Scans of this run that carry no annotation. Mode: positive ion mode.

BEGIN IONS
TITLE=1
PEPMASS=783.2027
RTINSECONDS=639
158.961 4
163.069 5
200.952 9
216.923 4
218.917 6
226.950 26
233.115 4
253.106 5
253.140 7
307.113 4
309.130 4
325.159 4
353.188 5
359.168 4
378.913 8
379.917 5
407.207 4
439.189 4
446.897 4
781.186 100
781.417 5
END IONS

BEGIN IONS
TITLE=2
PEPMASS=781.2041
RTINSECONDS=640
137.055 23
197.075 20
200.954 27
216.920 72
226.948 100
235.131 20
237.110 31
267.122 19
271.113 24
283.120 19
295.155 22
311.149 19
336.921 43
367.165 19
369.161 20
381.200 37
404.911 19
475.473 19
725.652 19
END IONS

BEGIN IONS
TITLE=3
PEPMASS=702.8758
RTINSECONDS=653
71.085 5
90.979 7
123.041 13
132.987 8
138.061 6
158.963 22
179.067 6
189.016 5
195.064 5
195.101 5
199.095 5
200.950 8
216.923 6
226.950 100
237.109 7
249.012 5
294.939 10
357.152 6
362.924 15
367.167 9
385.177 9
430.908 19
571.279 6
699.627 8
700.566 6
END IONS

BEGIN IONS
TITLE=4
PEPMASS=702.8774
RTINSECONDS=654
90.976 10
123.042 7
158.963 20
181.088 7
193.077 6
195.096 5
197.076 8
200.951 32
216.918 8
217.117 5
226.950 100
237.110 13
242.939 7
249.108 7
265.105 7
285.127 5
294.935 11
295.154 7
327.139 6
329.160 6
362.925 24
430.911 18
433.179 5
643.451 5
699.546 6
700.603 6
END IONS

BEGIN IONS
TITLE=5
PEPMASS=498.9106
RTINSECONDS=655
90.976 20
123.041 13
137.056 6
151.074 5
158.963 55
181.085 5
197.080 5
207.095 4
209.078 9
211.097 5
226.950 100
235.132 7
237.110 5
253.101 8
293.132 6
294.934 6
295.150 9
309.169 7
367.170 6
369.191 6
497.262 20
END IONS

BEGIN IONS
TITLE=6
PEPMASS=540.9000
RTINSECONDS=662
64.977 14
82.945 7
83.059 7
90.975 7
123.042 15
147.005 6
151.068 6
181.081 11
182.080 5
197.075 6
200.952 100
209.078 15
211.093 9
221.084 5
223.096 13
226.954 7
237.106 14
251.123 12
253.136 5
256.262 13
257.268 5
266.979 5
267.122 7
269.105 5
277.174 8
279.114 5
282.274 15
283.112 5
283.287 7
284.296 6
307.152 9
311.150 7
311.295 12
429.776 6
END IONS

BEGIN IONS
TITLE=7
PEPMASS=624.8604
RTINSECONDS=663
200.952 4
216.919 5
226.950 11
477.988 4
540.004 11
622.028 100
623.029 21
END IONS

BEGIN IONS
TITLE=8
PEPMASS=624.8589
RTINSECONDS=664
158.963 5
216.921 9
226.951 13
393.976 4
477.986 5
540.008 10
558.013 4
622.028 100
623.027 19
END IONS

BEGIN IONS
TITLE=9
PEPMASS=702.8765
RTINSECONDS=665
90.977 5
123.038 7
137.057 11
158.964 13
162.996 6
195.102 7
209.076 6
216.924 6
225.071 6
226.949 100
253.102 7
267.119 9
271.113 6
294.937 31
295.152 5
347.186 5
362.926 67
368.195 5
391.223 5
394.881 5
430.832 7
430.915 61
441.196 5
498.895 22
566.889 5
641.518 5
699.386 7
699.568 5
699.630 7
700.366 10
700.565 7
701.335 9
END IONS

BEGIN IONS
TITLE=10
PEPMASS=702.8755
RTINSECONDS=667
158.965 11
161.134 6
200.951 7
216.921 8
226.950 100
235.130 6
237.110 9
267.123 6
294.939 20
335.144 6
336.930 7
362.926 79
363.952 6
393.228 6
425.222 14
430.842 8
430.913 44
437.205 6
498.899 12
699.484 6
699.571 6
699.638 8
700.361 7
700.574 8
701.326 8
701.374 12
END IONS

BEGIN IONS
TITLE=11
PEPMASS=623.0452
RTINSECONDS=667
80.948 18
90.976 17
121.060 13
158.962 33
166.094 12
177.086 11
191.072 16
193.084 15
195.099 17
197.077 30
200.949 17
207.102 12
216.925 39
218.920 13
221.114 12
226.950 98
279.119 15
293.134 14
295.145 12
308.946 10
309.165 15
311.145 17
329.953 14
331.950 22
336.931 14
413.971 21
415.964 22
419.203 10
455.985 12
475.990 24
477.985 29
490.275 12
540.002 100
558.010 33
619.436 11
621.411 12
END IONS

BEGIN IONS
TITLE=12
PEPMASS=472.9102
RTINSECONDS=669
82.944 6
123.040 7
132.984 9
158.962 7
165.084 6
195.102 5
197.078 11
200.951 100
202.951 6
203.031 6
205.041 7
209.075 21
211.092 8
223.096 5
225.098 5
226.947 9
237.103 9
251.123 8
271.112 8
273.101 6
285.131 5
336.933 6
357.154 7
387.316 5
417.378 5
470.264 6
471.214 6
471.317 10
END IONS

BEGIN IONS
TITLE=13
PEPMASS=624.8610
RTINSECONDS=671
90.977 4
123.040 4
200.950 6
226.949 16
477.988 5
540.005 9
622.028 100
623.032 17
END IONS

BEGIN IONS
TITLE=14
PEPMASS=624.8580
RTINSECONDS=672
158.962 9
200.953 4
216.922 6
226.949 12
477.986 5
540.005 17
622.028 100
623.031 18
END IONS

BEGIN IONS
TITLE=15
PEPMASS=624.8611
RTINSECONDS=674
123.041 6
158.962 6
200.953 5
216.921 7
226.950 14
540.006 9
622.027 100
623.027 19
END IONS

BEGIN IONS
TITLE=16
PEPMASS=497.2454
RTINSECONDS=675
83.059 8
90.976 100
123.038 29
139.070 5
158.963 98
164.082 7
165.048 8
179.063 7
180.072 10
185.890 5
195.096 7
197.076 7
221.110 6
226.951 51
235.094 7
235.130 17
237.106 17
253.103 7
253.137 6
265.140 7
279.117 11
293.131 6
307.144 9
318.786 6
351.178 6
369.186 6
409.242 6
495.212 9
495.254 8
END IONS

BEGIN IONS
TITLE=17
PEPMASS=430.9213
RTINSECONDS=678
90.976 100
107.085 4
124.046 5
158.963 61
177.092 5
226.950 19
263.126 5
293.136 4
429.313 6
END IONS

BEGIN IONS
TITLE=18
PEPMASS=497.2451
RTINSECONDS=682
90.975 66
123.038 9
123.079 6
158.962 100
163.073 9
165.051 8
179.064 8
179.105 5
193.081 9
197.073 18
226.949 25
237.111 9
251.121 6
253.101 7
265.104 6
274.799 6
283.121 6
318.794 7
365.160 5
495.347 7
END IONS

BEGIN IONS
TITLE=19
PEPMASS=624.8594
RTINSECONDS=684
200.952 5
216.924 7
226.950 14
540.006 17
558.021 7
622.029 100
623.028 19
END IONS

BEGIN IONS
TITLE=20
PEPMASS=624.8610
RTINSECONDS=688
123.042 5
158.962 7
216.921 5
226.950 23
477.987 5
540.010 9
622.028 100
623.031 22
END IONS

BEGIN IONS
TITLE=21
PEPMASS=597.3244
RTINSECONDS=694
64.977 14
83.059 11
90.975 36
121.060 10
123.041 35
132.987 6
137.056 12
158.963 42
179.067 9
181.083 16
190.922 8
193.083 11
195.099 8
197.077 15
200.951 100
209.078 13
216.921 10
223.090 9
226.950 89
235.127 8
237.108 25
251.123 7
253.102 8
267.118 8
293.136 10
295.148 10
307.152 8
309.168 8
323.143 10
325.161 7
326.898 19
327.142 6
336.927 12
351.175 6
394.883 11
595.306 16
END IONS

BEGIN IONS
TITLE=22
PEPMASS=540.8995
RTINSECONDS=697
64.976 7
121.064 7
123.041 10
137.058 4
158.959 6
163.072 5
177.091 5
181.047 5
181.087 5
195.099 7
200.950 100
207.097 5
209.074 6
223.094 8
226.949 9
237.108 10
239.087 4
251.123 5
256.261 11
275.163 4
275.291 5
279.118 5
293.134 4
311.295 11
366.197 4
538.284 8
538.332 4
539.312 9
END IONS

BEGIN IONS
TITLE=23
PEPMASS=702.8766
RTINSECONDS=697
90.976 5
123.042 8
137.057 5
158.962 11
197.073 5
211.090 5
216.921 5
221.112 5
226.951 100
237.110 8
265.110 7
294.936 6
362.925 30
363.925 5
430.909 11
699.567 5
699.625 11
END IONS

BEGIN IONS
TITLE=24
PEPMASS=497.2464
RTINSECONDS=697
83.060 7
90.976 97
107.052 5
123.041 27
125.023 6
137.054 5
158.962 100
179.063 11
181.082 10
184.888 8
190.873 6
191.069 7
193.078 5
194.084 9
205.083 7
223.096 8
226.948 53
227.954 9
235.128 9
237.106 11
251.126 6
253.102 7
277.137 7
279.121 7
279.160 5
281.097 5
309.130 6
309.168 7
311.146 6
319.792 5
323.123 5
365.188 5
408.787 6
495.229 13
495.259 18
END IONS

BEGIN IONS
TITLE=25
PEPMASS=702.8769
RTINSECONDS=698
90.975 11
132.988 4
158.962 31
193.085 4
200.952 8
211.096 4
218.915 4
223.093 4
226.950 100
294.937 6
296.156 4
311.151 5
323.144 4
326.165 4
362.924 36
430.912 6
699.605 4
700.574 5
END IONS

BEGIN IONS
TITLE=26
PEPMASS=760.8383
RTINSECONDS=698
90.975 16
123.045 6
137.056 7
158.961 17
179.068 7
181.081 9
182.084 6
193.082 6
216.923 39
218.917 8
226.951 100
227.955 9
235.126 6
245.080 6
294.934 10
323.144 8
327.139 6
336.934 6
346.226 6
352.897 27
353.158 6
362.926 24
399.195 7
420.886 33
422.879 6
430.913 7
487.212 7
488.866 10
489.890 6
697.648 5
757.653 6
END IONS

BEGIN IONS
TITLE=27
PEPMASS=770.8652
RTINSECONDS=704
90.976 8
123.042 7
158.965 17
164.079 6
179.066 7
193.084 7
200.950 10
216.920 9
226.951 100
227.952 10
255.119 6
267.120 5
277.146 5
281.189 5
294.935 9
300.982 5
307.150 8
327.136 5
362.924 27
367.212 5
430.911 25
767.684 6
END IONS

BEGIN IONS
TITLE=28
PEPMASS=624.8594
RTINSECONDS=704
123.040 4
158.963 12
200.950 8
216.921 10
226.949 18
477.988 6
540.003 11
558.011 4
622.028 100
623.031 19
END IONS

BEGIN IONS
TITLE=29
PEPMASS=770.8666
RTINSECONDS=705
123.040 13
123.113 4
137.056 6
158.964 12
165.052 6
179.102 4
181.080 6
195.096 5
200.949 14
216.924 4
226.951 100
227.961 5
251.127 4
253.102 4
271.114 5
283.116 4
294.937 11
325.155 5
362.927 37
367.138 4
378.913 4
381.177 5
430.911 26
431.910 6
615.542 4
767.384 5
END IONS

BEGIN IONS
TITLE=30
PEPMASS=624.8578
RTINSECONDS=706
90.974 6
200.953 4
216.923 6
226.950 13
540.008 10
622.027 100
623.033 16
END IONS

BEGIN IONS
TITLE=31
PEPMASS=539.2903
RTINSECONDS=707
64.978 9
121.061 5
123.040 8
158.962 8
164.080 5
165.054 5
178.060 6
179.071 5
181.080 16
193.080 6
195.095 6
197.074 8
200.951 100
205.081 5
207.099 5
210.083 5
235.133 10
237.110 5
251.091 6
256.266 10
277.141 13
283.259 8
295.148 12
305.171 5
309.130 5
311.296 22
337.162 5
339.137 5
351.177 9
365.184 6
367.175 5
537.253 5
537.337 5
END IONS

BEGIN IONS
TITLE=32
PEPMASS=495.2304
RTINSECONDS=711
83.058 6
90.976 100
123.041 33
158.962 53
162.996 7
163.071 8
165.053 11
179.069 11
181.080 8
184.886 6
191.061 5
197.073 7
226.951 31
237.108 10
251.129 12
277.106 6
293.174 5
305.139 6
307.151 9
307.177 7
318.791 7
335.188 10
336.800 9
341.173 5
405.216 6
438.214 10
492.252 5
493.224 14
495.226 5
END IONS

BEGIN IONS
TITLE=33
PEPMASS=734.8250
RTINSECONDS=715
83.060 6
90.974 15
103.011 5
123.040 10
137.056 9
158.962 17
181.082 4
193.083 5
197.075 5
200.951 15
209.081 4
216.922 14
218.921 5
226.950 100
227.953 4
237.107 9
253.100 4
293.132 6
294.936 8
311.147 6
336.927 17
339.145 5
341.018 4
352.892 7
362.925 23
394.882 10
407.201 4
430.911 12
731.544 5
731.614 8
END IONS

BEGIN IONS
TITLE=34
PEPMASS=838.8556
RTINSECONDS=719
90.976 5
103.008 5
158.962 5
195.100 4
197.074 6
200.948 6
211.091 6
226.950 100
295.151 4
336.923 9
362.924 58
430.914 59
498.894 8
566.883 7
END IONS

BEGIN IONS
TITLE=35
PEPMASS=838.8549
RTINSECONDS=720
158.963 19
174.020 6
177.085 8
200.951 7
211.096 5
216.915 8
221.116 8
226.949 100
237.110 13
255.117 5
267.122 6
267.154 6
294.935 24
352.903 6
362.927 71
430.914 75
431.919 8
437.222 7
498.901 9
499.904 8
566.889 17
582.872 5
702.853 5
835.569 6
END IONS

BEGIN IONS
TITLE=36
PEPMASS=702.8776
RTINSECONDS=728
90.974 6
123.041 6
158.962 20
195.100 5
200.951 8
226.951 100
227.958 5
362.927 18
430.910 7
END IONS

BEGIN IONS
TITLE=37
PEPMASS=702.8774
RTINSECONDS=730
137.056 6
158.963 16
200.951 8
226.950 100
249.141 4
294.937 6
362.923 13
397.190 6
699.627 4
END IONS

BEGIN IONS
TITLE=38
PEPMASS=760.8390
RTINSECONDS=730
103.010 6
123.042 6
158.961 16
175.035 7
181.081 7
187.033 7
197.076 8
198.088 6
200.951 16
211.095 8
216.921 33
218.919 20
226.835 5
226.950 100
227.962 7
237.108 10
251.121 8
267.118 7
284.924 8
336.930 19
352.897 43
354.889 15
362.926 7
381.190 5
404.922 5
420.888 13
490.867 6
642.589 5
697.573 6
757.400 6
758.372 7
758.488 6
END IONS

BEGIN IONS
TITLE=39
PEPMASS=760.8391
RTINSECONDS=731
80.946 5
158.965 21
181.089 7
186.994 6
197.078 12
200.950 19
216.921 36
218.918 11
223.090 7
226.950 100
227.957 7
267.118 6
323.174 6
352.896 32
354.890 10
362.925 7
367.194 6
385.263 6
406.890 6
420.883 22
422.891 5
430.910 11
488.874 7
697.641 5
757.387 6
757.667 6
758.600 5
END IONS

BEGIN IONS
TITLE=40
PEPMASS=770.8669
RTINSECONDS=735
90.975 4
158.961 18
200.952 7
226.950 100
228.956 6
235.128 6
253.099 4
294.940 6
323.139 5
362.926 30
367.172 4
430.915 16
498.902 4
END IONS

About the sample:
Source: Homo sapiens
Instrument: maXis
Clinical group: Crohn's disease
Material: feces
Title: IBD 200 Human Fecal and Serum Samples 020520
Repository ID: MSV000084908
